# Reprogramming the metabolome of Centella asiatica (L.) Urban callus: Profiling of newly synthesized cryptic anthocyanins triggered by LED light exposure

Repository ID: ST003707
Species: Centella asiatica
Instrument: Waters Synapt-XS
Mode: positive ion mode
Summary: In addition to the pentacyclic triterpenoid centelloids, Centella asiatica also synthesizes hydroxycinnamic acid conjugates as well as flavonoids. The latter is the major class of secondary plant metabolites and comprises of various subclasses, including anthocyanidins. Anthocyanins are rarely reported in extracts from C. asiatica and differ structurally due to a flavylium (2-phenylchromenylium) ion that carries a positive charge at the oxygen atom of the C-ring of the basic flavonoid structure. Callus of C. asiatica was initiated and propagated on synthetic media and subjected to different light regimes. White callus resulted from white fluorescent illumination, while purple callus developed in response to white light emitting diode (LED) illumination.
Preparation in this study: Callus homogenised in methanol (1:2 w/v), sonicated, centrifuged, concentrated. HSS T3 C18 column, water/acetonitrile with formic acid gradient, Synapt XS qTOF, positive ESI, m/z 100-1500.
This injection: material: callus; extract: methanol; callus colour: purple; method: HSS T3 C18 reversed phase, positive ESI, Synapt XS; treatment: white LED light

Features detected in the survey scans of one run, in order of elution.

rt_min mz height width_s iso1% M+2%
7.29 403.153 6.2e2 3 22 10
7.29 279.187 2.6e2 4 - -
7.31 396.216 4.2e2 4 - -
7.31 187.139 3.3e2 3 - -
7.32 174.140 2.3e2 4 - -
7.32 280.115 3.6e2 2 - -
7.32 262.145 3.3e2 2 - -
7.32 393.179 2.5e2 3 42 -
7.33 478.226 2.7e2 3 - -
7.33 401.175 3.2e2 5 - -
7.35 508.164 3.9e2 1 - -
7.35 312.179 5.3e2 3 - -
7.35 280.118 2.9e2 4 - -
7.36 227.155 3.0e2 2 - -
7.36 354.312 2.6e2 13 - -
7.36 447.214 2.2e2 3 - -
7.37 249.080 6.3e2 3 - -
7.37 508.168 5.5e2 3 - -
7.37 409.142 3.2e2 3 27 -
7.37 479.149 2.8e2 3 - -
7.37 479.130 2.3e2 3 - -
7.37 305.147 7.4e2 2 - -
7.37 290.109 4.0e2 6 - -
7.37 181.147 3.6e2 3 - -
7.37 497.154 2.6e2 3 - -
7.38 361.117 3.6e2 2 - -
7.38 459.221 3.8e2 3 33 -
7.38 457.262 2.2e2 3 - -
7.38 222.088 2.2e2 6 - -
7.39 310.151 3.0e2 3 - -
7.39 310.156 2.9e2 3 - -
7.40 467.147 6.3e2 2 - -
7.40 461.184 4.0e2 3 - -
7.41 247.186 3.6e2 21 - -
7.41 440.253 3.4e2 1 - -
7.41 187.142 3.0e2 3 - -
7.41 177.069 2.6e2 3 - -
7.42 467.152 5.1e2 3 - -
7.42 301.162 4.6e2 7 - -
7.42 447.207 4.6e2 5 - -
7.42 461.194 3.6e2 7 - -
7.43 448.215 5.7e2 3 25 -
7.43 398.231 2.9e2 3 - -
7.43 411.160 5.7e2 4 26 17
7.44 381.203 3.9e2 3 - -
7.44 363.192 3.0e2 2 - -
7.44 247.190 2.7e2 2 - -
7.44 403.190 4.3e2 3 - -
7.45 280.120 3.0e2 3 - -
7.45 231.189 2.3e2 2 - -
7.45 330.224 2.2e2 2 - -
7.46 191.007 2.2e2 9 - -
7.46 224.146 4.0e2 12 - -
7.47 461.170 3.2e2 2 - -
7.47 301.099 7.7e2 3 - -
7.47 714.439 3.3e2 3 69 -
7.47 309.228 3.3e2 11 - -
7.48 430.167 4.2e2 3 - -
7.48 496.261 2.6e2 2 24 -
7.48 456.200 2.2e2 3 - -
7.48 435.122 5.8e2 3 - -
7.48 485.148 5.6e2 3 - -
7.48 395.128 2.2e2 2 - -
7.48 357.722 3.8e2 3 - -
7.49 431.181 4.3e2 3 - -
7.49 178.072 2.4e2 3 - -
7.49 314.232 2.3e2 3 - -
7.50 308.118 3.9e2 2 - -
7.50 265.596 2.2e2 2 - -
7.50 209.147 4.1e2 3 - -
7.51 227.157 6.5e2 3 - -
7.51 759.270 4.0e2 2 41 -
7.51 209.144 3.8e2 3 - -
7.51 354.316 2.4e2 2 - -
7.52 308.115 3.5e2 2 - -
7.52 186.069 2.6e2 2 - -
7.52 392.139 2.4e2 4 - -
7.52 759.282 3.6e2 3 - -
7.52 392.128 2.2e2 2 - -
7.52 451.152 2.7e2 3 - -
7.53 438.229 3.7e2 2 - -
7.53 446.204 2.7e2 2 - -
7.53 170.131 4.3e2 2 - -
7.53 443.188 4.3e2 2 30 -
7.53 480.203 2.8e2 3 - -
7.53 317.248 2.6e2 2 - -
7.54 188.143 4.2e2 3 - -
7.54 518.173 2.6e2 1 - -
7.54 322.202 2.4e2 2 - -
7.54 191.006 2.3e2 5 - -
7.55 334.198 3.3e2 1 - -
7.55 403.192 7.4e2 3 - -
7.55 354.310 2.5e2 8 - -
7.55 363.190 2.5e2 2 - -
7.56 289.071 2.2e2 3 - -
7.56 412.178 3.0e2 2 - -
7.56 398.235 2.4e2 2 - -
7.56 388.285 3.3e2 4 - -
7.57 280.117 2.6e2 4 - -
7.58 466.218 3.0e2 2 26 -
7.58 308.115 3.6e2 1 32 -
7.60 396.218 6.9e2 3 26 -
7.60 401.170 3.0e2 3 - -
7.60 475.191 2.7e2 3 36 -
7.60 506.208 2.6e2 3 48 -
7.60 153.138 2.2e2 4 - -
7.61 405.208 4.9e2 3 - -
7.61 460.227 4.1e2 4 - -
7.61 334.202 3.2e2 3 - -
7.62 209.145 4.1e2 3 - -
7.62 386.203 3.2e2 3 39 21
7.63 636.186 2.2e2 3 - -
7.64 309.228 3.2e2 4 - -
7.64 194.132 2.5e2 6 - -
7.64 191.007 2.3e2 4 - -
7.64 494.192 3.6e2 2 - -
7.64 231.188 2.7e2 1 - -
7.64 174.141 2.5e2 10 - -
7.65 426.230 4.5e2 3 38 -
7.65 409.205 3.2e2 2 - -
7.65 301.162 2.6e2 3 - -
7.66 428.235 3.0e2 2 - -
7.66 409.198 2.3e2 2 - -
7.66 289.179 2.4e2 2 - -
7.66 252.192 3.1e2 3 - -
7.67 302.190 4.4e2 3 - -
7.68 480.202 3.4e2 3 - -
7.68 480.210 3.6e2 3 - -
7.68 426.223 2.4e2 2 - -
7.69 403.187 6.3e2 3 31 -
7.69 280.116 2.9e2 4 - -
7.69 301.170 2.6e2 1 - -
7.70 381.203 4.3e2 3 - -
7.70 187.138 2.8e2 2 - -
7.71 279.189 6.0e2 3 21 -
7.71 191.009 2.9e2 6 - -
7.71 506.204 3.6e2 2 45 -
7.72 470.110 2.8e2 2 - -
7.72 309.232 2.6e2 4 - -
7.72 439.252 3.9e2 3 38 -
7.72 401.181 2.4e2 2 36 -
7.73 389.170 2.9e2 3 - -
7.73 484.224 2.8e2 2 - -
7.74 484.235 2.9e2 2 - -
7.74 447.220 2.8e2 3 - -
7.75 426.172 5.9e2 3 - -
7.75 414.168 4.4e2 2 - -
7.75 425.234 2.6e2 1 - -
7.76 457.216 6.9e2 2 33 -
7.76 231.066 2.4e2 5 - -
7.76 382.197 2.2e2 1 - -
7.76 387.158 4.0e2 3 - -
7.76 251.091 3.9e2 3 - -
7.76 299.136 3.4e2 3 - -
7.76 529.236 2.8e2 3 - -
7.76 447.213 2.4e2 2 41 -
7.76 360.214 2.2e2 4 - -
7.76 415.168 2.2e2 1 - -
7.77 195.117 2.5e2 2 - -
7.77 317.145 2.5e2 3 - -
7.77 390.232 5.1e2 6 - -
7.77 529.250 3.0e2 3 44 -
7.78 519.207 3.0e2 2 - -
7.78 415.180 2.8e2 2 - -
7.78 537.230 2.6e2 3 - -
7.78 636.177 2.4e2 1 - -
7.79 187.141 2.4e2 8 - -
7.79 354.312 2.9e2 12 - -
7.79 280.118 2.5e2 4 - -
7.79 171.159 3.2e2 2 - -
7.79 410.239 2.7e2 2 - -
7.79 636.189 2.4e2 3 - -
7.79 467.216 2.2e2 3 - -
7.81 445.202 2.7e2 12 - -
7.81 454.260 2.4e2 3 - -
7.82 181.100 5.3e2 3 - -
7.82 446.198 3.1e2 3 - -
7.82 243.132 3.0e2 3 - -
7.82 460.217 2.5e2 4 - -
7.82 419.231 2.3e2 2 - -
7.83 849.399 2.9e2 1 49 -
7.84 825.324 2.4e2 1 - -
7.84 171.161 2.8e2 2 - -
7.85 247.183 2.8e2 5 - -
7.85 447.223 2.6e2 2 - -
7.85 309.231 4.7e2 3 24 -
7.85 200.006 3.8e2 2 - -
7.85 338.232 3.4e2 2 - -
7.85 199.197 2.3e2 5 - -
7.85 158.976 2.2e2 3 - -
7.85 873.368 4.5e2 2 45 29
7.86 873.353 3.8e2 2 53 34
7.87 499.162 4.8e2 2 32 16
7.87 522.258 2.8e2 3 26 -
7.87 158.971 2.3e2 4 - -
7.87 425.235 4.0e2 3 - -
7.87 443.186 3.8e2 3 34 -
7.87 280.119 2.4e2 4 - -
7.88 200.004 4.6e2 32 - -
7.88 943.377 3.7e2 3 40 -
7.88 405.170 2.3e2 2 - -
7.89 405.193 2.2e2 3 - -
7.91 309.229 5.6e2 5 25 -
7.92 447.217 2.8e2 2 - -
7.92 395.165 7.5e2 3 - -
7.92 377.154 4.1e2 2 - -
7.92 530.286 2.4e2 2 35 -
7.92 360.219 4.8e2 4 - -
7.92 482.228 3.5e2 2 - -
7.92 478.241 3.2e2 2 - -
7.92 469.148 2.8e2 3 - -
7.93 414.177 2.9e2 2 - -
7.93 187.140 2.6e2 3 - -
7.93 396.165 2.2e2 2 39 -
7.93 177.066 2.8e2 2 - -
7.94 437.141 6.2e2 3 19 -
7.94 443.187 6.0e2 3 30 -
7.94 337.254 3.0e2 1 - -
7.94 280.114 2.8e2 1 - -
7.95 360.225 2.2e2 2 - -
7.95 425.233 2.9e2 2 - -
7.95 438.240 2.4e2 3 - -
7.96 200.004 6.0e2 7 - -
7.96 158.973 2.5e2 3 - -
7.96 191.007 2.3e2 13 - -
7.96 439.250 4.1e2 4 - -
7.97 438.230 2.6e2 3 - -
7.97 177.069 4.6e2 5 - -
7.98 465.135 6.2e2 2 - -
7.98 195.080 5.4e2 3 - -
7.98 193.099 4.1e2 3 - -
7.98 460.173 3.4e2 3 - -
7.98 187.142 2.3e2 3 - -
7.98 280.115 2.8e2 2 - -
7.99 467.131 2.4e2 3 - -
7.99 158.976 2.2e2 2 - -
7.99 193.103 3.9e2 2 - -
7.99 571.175 2.5e2 2 - -
8.00 425.159 6.0e2 3 21 -
8.00 566.234 3.7e2 1 - -
8.00 571.186 2.2e2 2 - -
8.00 415.204 4.2e2 2 - -
8.01 176.083 2.2e2 2 - -
8.01 410.233 7.2e2 3 27 -
8.01 415.188 6.4e2 3 - -
8.01 369.121 3.9e2 2 - -
8.01 432.316 3.8e2 3 - -
8.01 417.209 3.5e2 3 - -
8.01 194.135 2.7e2 4 - -
8.01 447.206 4.5e2 2 - -
8.01 432.310 3.5e2 4 - -
8.01 447.147 3.1e2 4 - -
8.02 650.276 2.8e2 3 - -
8.02 412.248 2.5e2 2 - -
8.03 331.162 2.4e2 2 - -
8.04 327.112 2.3e2 1 - -
8.05 409.199 4.1e2 2 - -
8.05 432.192 4.0e2 4 30 -
8.05 389.168 2.4e2 3 - -
8.06 391.189 2.9e2 2 - -
8.06 179.084 2.6e2 1 - -
8.06 409.205 3.6e2 3 - -
8.06 375.182 3.6e2 2 22 -
8.06 379.129 6.6e2 2 - -
8.06 309.228 6.2e2 9 22 -
8.06 360.219 6.1e2 7 - -
8.07 199.192 2.5e2 2 - -
8.07 473.233 2.2e2 4 - -
8.07 280.120 2.5e2 6 - -
8.08 224.141 3.1e2 2 - -
8.08 375.186 2.4e2 1 - -
8.08 290.109 5.8e2 2 - -
8.08 411.164 5.7e2 3 - -
8.08 448.214 4.4e2 3 - -
8.08 470.202 4.1e2 2 - -
8.08 171.162 3.3e2 10 - -
8.08 374.135 2.9e2 2 - -
8.08 191.009 2.7e2 9 - -
8.08 393.156 2.3e2 2 25 -
8.09 722.197 6.0e2 3 38 23
8.09 249.081 3.2e2 2 - -
8.09 231.068 4.0e2 4 - -
8.09 369.193 2.5e2 3 - -
8.10 306.168 2.2e2 2 - -
8.10 247.186 4.2e2 9 - -
8.10 187.141 2.7e2 13 - -
8.10 476.219 2.2e2 3 - -
8.10 467.129 2.2e2 2 - -
8.11 459.218 2.2e2 3 - -
8.12 410.234 4.0e2 2 - -
8.13 158.973 3.0e2 13 - -
8.13 280.120 2.8e2 3 - -
8.13 224.145 3.9e2 38 - -
8.13 567.316 2.7e2 3 - -
8.14 243.131 5.9e2 3 - -
8.14 327.240 2.6e2 4 - -
8.14 567.331 2.2e2 3 - -
8.14 309.230 5.0e2 4 - -
8.14 195.080 3.1e2 2 - -
8.14 174.141 2.2e2 8 - -
8.14 247.190 3.4e2 3 - -
8.14 261.144 2.3e2 3 - -
8.15 352.186 2.2e2 3 - -
8.16 354.310 2.4e2 1 - -
8.18 459.222 2.3e2 2 - -
8.20 295.121 3.0e2 3 - -
8.20 475.200 4.6e2 2 - -
8.21 479.118 2.7e2 3 43 -
8.21 479.127 2.7e2 2 - -
8.22 328.247 4.1e2 5 - -
8.22 445.203 6.0e2 6 - -
8.22 389.163 2.9e2 5 - -
8.22 440.247 2.6e2 3 - -
8.23 290.110 3.0e2 2 - -
8.23 389.151 3.1e2 3 - -
8.24 231.068 2.4e2 3 - -
8.24 418.231 2.3e2 2 - -
8.24 372.222 4.5e2 3 - -
8.24 354.310 2.6e2 4 - -
8.24 459.213 2.6e2 2 - -
8.24 417.169 2.5e2 2 28 -
8.24 459.238 2.5e2 3 - -
8.25 722.174 3.7e2 3 57 -
8.25 309.225 2.5e2 3 - -
8.26 722.198 4.6e2 4 - -
8.26 321.251 2.3e2 1 - -
8.26 415.186 3.6e2 2 - -
8.27 229.159 2.1e2 1 - -
8.28 567.323 6.5e2 2 - -
8.28 343.175 2.3e2 3 - -
8.29 290.162 4.2e2 1 - -
8.29 301.097 2.2e2 2 - -
8.29 194.132 2.4e2 3 - -
8.31 280.117 3.1e2 10 - -
8.31 177.067 2.3e2 2 - -
8.32 247.183 4.2e2 6 - -
8.32 472.178 3.0e2 2 37 -
8.32 287.176 2.2e2 2 - -
8.32 477.132 2.7e2 2 - -
8.33 295.120 3.2e2 3 - -
8.33 381.207 2.5e2 2 - -
8.34 280.121 2.6e2 1 - -
8.34 354.310 3.0e2 7 - -
8.35 437.236 5.2e2 2 28 -
8.35 224.147 5.2e2 9 - -
8.35 216.140 3.4e2 2 - -
8.35 160.126 3.1e2 2 - -
8.35 454.272 2.4e2 2 - -
8.35 194.134 2.3e2 2 - -
8.35 171.161 3.5e2 8 - -
8.35 464.241 2.2e2 2 - -
8.35 170.111 3.7e2 2 - -
8.36 187.139 6.6e2 4 - -
8.36 445.203 4.6e2 3 - -
8.36 415.193 2.7e2 4 - -
8.37 476.343 4.1e2 2 - -
8.37 280.119 3.3e2 13 - -
8.37 211.111 5.1e2 2 - -
8.38 163.089 7.0e2 3 - -
8.38 211.116 2.4e2 1 - -
8.38 194.132 2.2e2 2 - -
8.39 528.285 2.5e2 3 - -
8.39 533.224 6.0e2 3 33 -
8.40 493.228 4.9e2 2 22 -
8.40 528.265 3.1e2 3 35 -
8.40 453.264 2.2e2 1 - -
8.40 427.189 3.6e2 2 29 -
8.40 462.176 3.3e2 4 32 -
8.41 487.204 2.9e2 3 - -
8.42 326.196 5.2e2 3 34 -
8.42 489.270 3.0e2 2 - -
8.42 325.132 7.2e2 2 34 -
8.42 171.163 3.6e2 2 - -
8.42 453.273 2.4e2 3 - -
8.42 191.010 2.2e2 2 - -
8.43 695.332 5.7e2 2 40 -
8.43 437.139 4.7e2 2 - -
8.43 461.210 2.5e2 1 - -
8.43 395.217 4.6e2 2 - -
8.43 695.324 4.2e2 3 - -
8.43 359.198 3.8e2 1 - -
8.43 249.078 3.6e2 3 - -
8.43 400.188 3.4e2 2 - -
8.43 395.237 3.2e2 3 - -
8.44 445.209 3.2e2 2 41 -
8.44 445.203 3.3e2 3 39 -
8.44 440.238 2.4e2 1 - -
8.45 471.153 2.4e2 4 - -
8.45 466.198 3.4e2 3 - -
8.45 171.163 2.5e2 2 - -
8.45 194.133 2.6e2 4 - -
8.46 508.227 2.2e2 3 - -
8.46 289.177 6.1e2 2 - -
8.46 224.146 3.6e2 10 - -
8.47 453.222 2.6e2 1 - -
8.47 459.223 2.4e2 2 36 -
8.48 475.212 4.4e2 3 - -
8.48 459.213 2.6e2 4 - -
8.48 596.379 2.2e2 5 - -
8.48 453.236 2.4e2 3 - -
